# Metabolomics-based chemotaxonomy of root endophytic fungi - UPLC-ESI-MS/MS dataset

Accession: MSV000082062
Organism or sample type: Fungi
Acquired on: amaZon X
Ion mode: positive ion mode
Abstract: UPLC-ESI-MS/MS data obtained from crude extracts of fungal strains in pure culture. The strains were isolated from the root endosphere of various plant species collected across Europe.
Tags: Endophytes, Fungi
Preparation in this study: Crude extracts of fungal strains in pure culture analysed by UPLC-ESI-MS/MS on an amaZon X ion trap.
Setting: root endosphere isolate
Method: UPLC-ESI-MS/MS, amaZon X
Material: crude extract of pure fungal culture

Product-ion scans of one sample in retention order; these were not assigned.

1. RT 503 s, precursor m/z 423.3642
405.2521|100
406.2470|31
283.1366|17
403.2701|16
335.1314|15
265.1293|15
353.1551|14
387.2221|13
377.2408|11
281.1477|11
363.1962|11
393.1978|9
299.1689|9
317.1503|8
297.1766|8
263.1328|7
295.2053|7
227.1028|7
223.1094|7
239.1129|7
349.2858|7
325.1850|6
404.0905|6
339.1879|6
369.1659|6
375.2259|6
365.1852|6
251.1353|6
277.1761|6
177.0640|6
321.1398|6
305.2313|6
307.1688|6
231.1022|6
243.1147|6
291.1156|5

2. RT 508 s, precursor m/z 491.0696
476.0671|100
475.1010|44
477.0474|29
445.0667|25
446.0752|7
473.1474|7
478.0497|5
461.0688|5
459.0472|5
460.1202|4
474.1118|3
444.0634|3
457.0671|2

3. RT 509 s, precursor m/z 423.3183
405.2173|100
353.1691|82
341.1514|33
354.1438|22
327.1291|21
406.2263|20
265.1249|19
299.0931|18
365.1913|16
307.1399|15
363.2210|15
335.1873|15
281.0854|15
325.1321|15
293.0952|14
387.2425|12
403.2567|12
321.1443|12
351.1359|10
283.1276|10
275.1066|10
263.1223|9
291.1483|9
323.2034|9
225.0847|8
277.1224|8
361.2292|8
161.0180|8
259.1349|8
309.2501|7
261.1279|7
177.2299|7
295.0782|7
395.3261|7
227.0396|7
381.2135|7

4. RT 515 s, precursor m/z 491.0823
476.0441|100
475.0531|55
477.0502|32
445.0614|24
461.0738|8
446.0584|7
473.0334|6
459.0585|6
460.0811|5
478.0460|5
471.1735|4
474.0154|3
472.2557|2
455.2570|2
462.0602|2

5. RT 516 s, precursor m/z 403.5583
359.1453|100
360.1406|23
385.0908|23
291.0294|19
273.0610|8
247.0538|5
292.0613|4
386.0961|3
387.2963|2
245.0621|2

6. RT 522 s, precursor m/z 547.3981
487.0786|100
488.0725|30
529.0271|20
485.0977|11
530.0236|8
489.0466|5
486.0951|3

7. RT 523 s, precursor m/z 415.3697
119.0599|100
295.0785|38
397.1347|21
133.0468|17
247.0285|10
277.0264|10
279.1352|5
398.1516|5
120.0938|4
299.9914|4
251.1057|4
171.0239|3
151.0853|3
137.1095|3
351.0849|3
276.7791|3
217.0846|3
396.0892|3
277.2101|3
126.9997|3
182.9279|2

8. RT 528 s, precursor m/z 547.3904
487.0635|100
488.0398|30
529.0630|24
485.0915|10
530.0422|8
489.0503|7
531.1257|3
486.0913|3

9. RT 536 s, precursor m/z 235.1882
189.0568|100
217.0604|95
191.0765|75
173.1292|43
193.0462|27
131.1131|18
176.0853|18
145.1125|17
158.9636|17
175.0242|16
163.0911|15
149.1087|13
121.0187|13
165.0133|13
161.0995|11
192.0105|10
158.0598|8
219.9882|6
133.0148|6
135.0529|4
206.9080|4
201.9907|4
205.1909|3
202.8656|3
105.0242|3
160.0171|3
115.0544|3
141.0531|3
204.9221|2
119.0836|2
123.0219|2

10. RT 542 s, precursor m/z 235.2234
189.0475|100
217.0487|92
191.0810|62
193.0555|41
159.0806|27
173.1089|27
131.1344|17
176.0311|16
163.0531|13
175.1022|12
135.0526|10
149.0697|9
158.0708|8
151.1100|8
164.9989|8
136.9296|8
147.0568|7
120.9884|6
161.0451|6
207.1048|6
220.0497|5
202.9598|5
191.9709|5
185.1438|4
167.0955|4
192.1712|4
206.1002|4
157.1156|3
204.8030|3
162.0220|3
201.9591|3
172.1462|2
174.0174|2

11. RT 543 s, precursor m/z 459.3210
441.2759|100
443.2924|44
439.2694|34
423.2709|30
425.2720|29
442.2599|29
207.0775|14
440.2729|14
283.1890|11
409.2558|10
299.1342|8
424.2560|8
285.1952|8
189.0778|8
281.1351|7
421.3466|7
243.1336|6
383.2249|6
407.2450|4
301.1122|4
267.2062|4
319.1904|4
233.1091|4
323.2258|4
393.2336|4
341.1860|4
337.1516|4
259.1241|4
253.1732|4
422.2349|4
313.1293|3
161.0511|3
269.0872|3
197.1708|3
415.1171|3
325.1629|3

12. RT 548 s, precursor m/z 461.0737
443.2769|100
425.2767|40
444.2657|29
441.2742|14
207.0490|13
189.0482|10
426.2471|10
283.1714|7
383.2715|7
445.1752|6
442.2572|5
423.3676|5
285.1195|4
301.1539|4
267.1044|4
282.0692|4
337.1327|3
286.1176|3
241.0587|3
384.3040|3
303.1386|2
442.0384|2
365.2144|2
233.0487|2
407.2042|2

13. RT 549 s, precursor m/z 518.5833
184.0513|100
500.2643|84
486.0085|18
501.2250|18
499.1316|8
505.0405|7
185.0422|7
501.4150|6
443.2720|5
486.9390|4
502.2299|4
499.3492|3
313.2121|3
461.0450|2
455.1451|2
413.9862|2
466.0926|2
408.9285|2
465.2704|2

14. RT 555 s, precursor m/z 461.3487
443.2766|100
444.2835|34
425.2671|33
445.2196|27
441.3013|21
330.1747|15
426.3094|12
442.2444|11
207.0610|8
285.1070|8
283.1229|6
383.3301|6
407.2380|5
299.1675|4
331.1851|4
284.0991|4
189.0280|4
430.2416|4
233.1001|4
341.3118|4
300.9768|3
208.1308|3
286.2177|3
267.1269|3
423.2183|3
211.1479|3
413.3032|3
161.0262|2
215.0661|2
365.1378|2
399.1444|2
459.3019|2
382.2408|2

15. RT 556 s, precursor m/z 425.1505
269.1591|100
211.1400|69
407.2550|66
270.1784|18
212.1228|16
408.2302|15
251.1522|14
389.2466|12
267.1361|11
225.1342|10
241.1467|10
337.1691|9
213.1261|9
127.1259|9
253.1152|8
377.2799|8
157.1247|8
245.1307|7
285.1504|6
265.0915|6
297.1467|6
307.1611|6
237.1059|6
309.2054|6
395.2158|5
405.2163|5
155.0962|5
171.1026|5
293.1464|5
209.1151|5
199.1440|5
227.0726|5
301.0959|5
175.1664|5
295.1310|5
187.1320|5

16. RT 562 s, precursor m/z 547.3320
487.0896|100
529.0751|82
488.0936|32
530.0428|30
497.0728|11
489.1138|8
531.0677|6
498.0276|5
455.0113|3

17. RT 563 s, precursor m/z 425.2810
269.1232|100
407.2561|85
211.1536|68
405.2626|56
408.2888|36
225.0565|23
389.2492|19
285.1202|17
265.0717|15
406.2021|15
323.1941|15
301.1533|14
251.1320|13
270.1789|13
235.1077|13
229.1023|13
177.1080|13
199.0978|12
293.1034|12
321.1399|11
337.0800|11
395.1931|11
295.1235|11
377.3347|11
283.1312|11
267.1776|11
157.0157|10
245.1054|10
139.1655|9
390.2500|9
253.0453|9
379.2260|9
241.1503|9
255.1842|9
213.0768|9
347.2084|9

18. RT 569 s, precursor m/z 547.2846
487.0998|100
529.0583|70
488.0778|31
530.0647|29
497.0640|14
503.0727|8
472.0661|8
531.0661|6
471.0335|6
489.0493|5
498.0456|4
504.0720|4
430.0112|2
455.0573|2
485.0895|2

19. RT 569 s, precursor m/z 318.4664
300.2590|100
282.2745|60
301.2669|19
283.2425|13
265.2573|7
270.2928|5
264.3014|4
252.2428|3
109.1239|2

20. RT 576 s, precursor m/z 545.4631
471.0666|100
502.0575|62
487.0849|35
429.1022|34
470.0567|29
472.1013|28
503.0576|22
459.0573|19
529.1342|11
430.0529|11
488.0531|10
460.0249|7
473.1093|7
504.0346|6
501.0510|5
485.0040|5
455.0225|5
441.0895|5
456.0088|3
513.0280|3
460.9544|3
488.9751|3
414.0386|3
427.0143|3
442.0186|3
456.9928|2
438.9704|2
514.0144|2

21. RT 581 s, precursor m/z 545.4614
471.0499|100
502.0914|63
487.0658|36
429.0536|32
470.0412|31
503.0724|31
472.0696|31
459.0622|20
529.0842|12
460.0809|12
430.0683|8
485.0711|6
488.0383|6
501.1093|5
513.0345|5
473.0545|5
461.1373|5
455.0127|4
504.0525|3
442.1096|3
456.0377|3
427.0980|3
427.9896|3
441.0408|3
453.1098|2
489.0343|2

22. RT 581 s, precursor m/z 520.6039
184.0351|100
502.2970|81
503.3254|17
185.0750|3
504.3808|3

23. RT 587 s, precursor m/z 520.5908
184.0531|100
502.2744|77
503.3052|21
507.0376|7
185.0572|7
477.0104|4
476.1043|3
477.9841|3
504.2903|2
315.1161|2

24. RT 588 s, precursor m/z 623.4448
423.1818|100
551.1521|77
569.1365|71
495.2609|58
604.2533|48
369.1336|44
605.2758|43
477.2144|43
606.3390|34
570.1953|26
424.1611|23
577.1436|21
552.1766|21
588.2733|20
581.2032|19
576.1067|18
441.1263|18
621.3669|18
478.2901|17
589.1761|17
496.1654|17
575.2328|16
403.2106|15
547.0719|15
574.1420|15
579.5277|14
590.1295|11
337.0457|11
260.0844|10
585.0219|10
522.8971|10
349.1996|10
571.1419|10
375.8894|10
580.1780|10
320.9597|9

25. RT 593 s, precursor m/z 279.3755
243.1596|100
261.1650|87
149.1055|26
219.1880|23
167.1153|19
244.1926|16
135.0651|15
121.1284|15
262.1916|14
147.1469|13
131.0915|13
173.1086|13
153.1016|12
159.1025|12
180.0338|12
137.1604|11
177.1353|11
187.1457|10
223.0887|10
181.1035|10
195.0943|10
163.0595|10
109.1419|10
123.0828|9
165.1520|9
151.1396|8
161.1078|8
179.1725|8
105.1126|7
133.0898|6
209.1111|6
145.0625|5
107.1245|5
220.1878|5
125.0563|5
175.1314|5

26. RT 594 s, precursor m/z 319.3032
301.1554|100
300.2731|68
299.1737|29
290.0539|26
269.0881|26
282.1463|24
302.1262|21
208.9906|17
207.0529|12
287.1467|12
281.2026|12
253.2722|11
162.1119|10
230.1155|10
179.0845|9
181.0329|9
213.0843|8
187.1157|8
265.1781|7
252.1782|7
151.1733|7
299.8382|6
190.0218|6
219.1779|5
283.3031|5
251.0845|5
239.9276|5
225.1157|5
263.1153|4
264.0532|4
165.0218|4
135.1468|4
191.9281|4
174.1156|4
143.0215|3
217.1155|3

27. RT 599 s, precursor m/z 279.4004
243.2098|100
261.1794|73
173.1059|44
151.0972|37
163.0993|27
123.1335|26
179.9990|26
149.0942|25
121.0938|24
135.1228|21
177.0966|21
219.1448|20
187.1730|20
195.1139|20
137.1069|20
165.1496|18
161.0907|18
205.1849|17
131.1284|17
107.1299|17
209.0924|17
109.1438|16
181.0994|15
167.0821|14
191.1709|14
223.1469|14
147.1158|14
159.0760|13
133.0855|13
153.1073|13
179.1309|13
175.1013|12
201.1306|11
119.1310|8
117.1283|8
105.1257|8

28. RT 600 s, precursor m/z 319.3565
300.2542|100
282.3074|38
290.0273|36
301.2069|26
271.1897|25
180.9747|18
265.3344|18
310.2402|10
300.7493|10
187.0352|8
161.9259|8
275.2386|8
157.0535|8
302.2449|8
133.0528|6
235.1155|6
190.9467|6
283.1638|6
199.0534|6
175.0220|6
250.8992|5
277.9894|5
313.8031|5
229.0763|5
221.1373|5

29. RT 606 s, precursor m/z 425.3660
267.1432|100
244.1196|81
245.1166|58
285.1498|54
209.1329|49
243.1078|38
407.2632|37
268.1450|26
227.1271|23
187.1004|15
389.2299|15
246.1094|13
197.1136|11
249.1374|10
286.1941|9
210.0981|9
408.2362|7
207.0431|7
169.1081|7
257.0992|6
239.1601|5
171.1388|5
319.1663|5
225.0777|5
406.2819|5
183.1418|5
223.1458|5
175.1706|4
181.1056|4
173.0625|4
337.1721|4
201.1133|4
163.1466|4
211.1313|4
213.1326|4
228.1295|4

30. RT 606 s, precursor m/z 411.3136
281.1124|100
393.2477|23
282.1088|15
269.1075|11
155.9980|7
391.2789|7
240.0615|7
394.2716|6
169.0512|6
255.1288|3
339.1387|3
283.0842|3
392.2698|3
239.0798|3
325.1272|3
395.3784|3

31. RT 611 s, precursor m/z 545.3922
471.0585|100
502.0352|57
487.0245|35
470.0681|29
472.0452|29
429.1110|29
503.0511|22
459.1013|18
529.1452|17
488.0504|12
413.2874|12
460.0487|8
430.0368|8
504.0734|7
290.1796|7
513.0752|6
456.0272|6
455.0366|6
528.3483|5
453.0338|5
514.4227|5
501.0534|5
495.2383|4
461.0345|4
442.0167|3
457.1467|3
526.1628|3
357.2361|3
445.2068|3
527.2896|3
397.3267|3
427.1268|3
472.9931|3
216.0635|3
440.9718|2
482.9776|2

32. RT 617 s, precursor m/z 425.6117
407.2315|100
337.2049|33
379.2851|30
283.1362|27
408.2534|27
301.1255|20
323.1717|20
377.2455|17
389.2465|13
271.1989|12
380.2832|12
335.2448|12
223.1581|12
395.2586|11
265.1180|10
319.1996|10
269.1156|10
281.0985|10
311.1508|9
300.1382|9
397.2547|8
251.1433|8
253.1146|8
355.1493|7
231.1592|7
291.1414|7
295.1221|7
225.0361|7
263.1600|7
241.1198|7
305.1573|7
185.0987|6
237.0775|6
199.1325|6
361.2646|6
309.2080|6

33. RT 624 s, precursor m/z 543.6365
528.0242|100
498.0306|74
511.0271|66
525.0714|62
510.0387|58
513.0139|52
480.0508|39
512.0648|37
482.0572|37
497.0319|36
528.9824|32
499.0211|29
471.0897|29
502.0846|27
481.0450|19
493.0166|19
526.0518|17
514.0121|14
494.0356|14
496.0498|12
483.0427|12
515.0801|11
492.0063|10
495.0318|10
500.0706|10
487.0657|9
479.0403|9
429.0807|8
530.0071|8
459.0623|7
526.9892|7
506.9886|7
469.0137|5
470.0594|5
501.0349|5
503.0576|5

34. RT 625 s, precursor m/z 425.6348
407.2627|100
322.3077|94
323.3524|38
409.2454|31
285.1360|26
369.2578|24
408.2550|21
367.9857|21
307.2061|21
281.1853|20
337.1440|19
396.1871|18
301.1200|16
379.2633|15
283.1846|15
377.2618|15
267.1258|14
265.1995|13
269.1540|13
378.2375|13
389.2540|13
227.1078|12
223.0964|12
321.2247|11
351.2361|10
397.1946|10
380.2364|10
287.1047|10
149.0186|10
277.9442|10
199.0323|9
279.1624|9
161.1244|8
233.0986|8
261.1171|8
293.1603|8

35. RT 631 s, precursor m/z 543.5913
471.0599|100
502.0284|59
528.0109|49
511.0244|48
498.0439|45
513.0183|35
525.0353|35
470.1057|32
487.0709|31
509.9864|25
482.0357|24
429.0858|24
529.0167|20
480.0104|19
512.0306|17
497.0324|17
459.0655|17
503.1372|15
499.0951|15
526.1029|12
492.9797|12
496.0315|11
483.0751|10
494.0591|9
460.0808|9
501.1059|9
514.0431|8
527.3337|8
509.2590|8
485.1228|8
445.1127|7
441.0825|6
500.0501|6
495.0864|6
488.0426|5
491.9401|5

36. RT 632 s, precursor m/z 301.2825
281.0959|100
282.2032|60
283.2083|22
170.9799|17
264.2665|13
270.2115|12
245.0466|11
193.1096|10
198.9688|8
280.2663|8
180.9671|7
179.9775|7
240.2415|7
285.0123|7
299.2179|6
187.1468|6
298.9593|6
145.9907|6
152.9594|5
283.9907|5
235.8970|5
284.3382|5
277.8655|5
221.1370|5
259.2404|5
265.2745|4
134.9282|4
263.1779|4
238.9859|4

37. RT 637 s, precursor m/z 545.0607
471.0573|100
502.0540|64
487.0730|38
429.0752|33
470.0995|32
472.0714|28
503.0172|25
290.1696|25
459.0655|22
527.9847|21
512.9700|16
488.0748|15
498.0086|14
460.0414|12
529.0316|11
511.0283|10
525.0446|10
527.3019|10
496.0290|10
430.0903|9
473.0555|9
528.3963|7
485.0998|7
504.0418|7
509.9875|7
463.3138|7
465.2389|6
526.1123|6
499.0567|6
480.0438|6
509.2528|5
501.0261|5
411.2358|5
497.0023|5
510.4328|5
441.1039|4

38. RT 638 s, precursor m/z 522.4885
504.3049|100
184.0660|42
505.2694|28
503.3273|17
433.2996|11
485.2726|7
389.1309|6
508.0639|5
461.0831|5
486.3674|4
419.1477|4
487.2646|3
326.9911|3
506.9337|3
407.2403|3
506.1196|3
447.1985|3
185.0804|3
449.8030|3
317.2126|3
463.1587|3
491.1574|3
334.1198|3
465.2981|3
385.1352|3
409.1498|2
339.3252|2
508.6185|2
213.0484|2
415.3727|2
369.1101|2
405.2017|2
511.8663|2
438.0967|2
490.1597|2
489.3359|2

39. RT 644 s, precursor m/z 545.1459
471.0607|100
502.0523|65
487.0325|54
429.0353|35
503.0547|34
470.0723|32
472.0419|30
459.0903|21
430.0615|14
460.0764|13
488.0583|13
501.0659|11
513.0814|10
529.0010|10
504.0649|10
411.2305|8
290.1488|8
528.0448|8
498.0394|7
510.9777|7
473.1141|7
526.1359|6
456.0800|5
428.2366|5
427.0961|5
496.9964|5
441.1046|5
525.0847|4
509.1927|4
514.0118|4
498.9967|4
442.0456|4
529.1996|3
511.2938|3
461.0793|3
526.9974|3

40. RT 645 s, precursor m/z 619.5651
499.3506|100
500.3121|24
539.2806|11
501.3271|3
239.0391|3
540.3842|3
265.0888|2
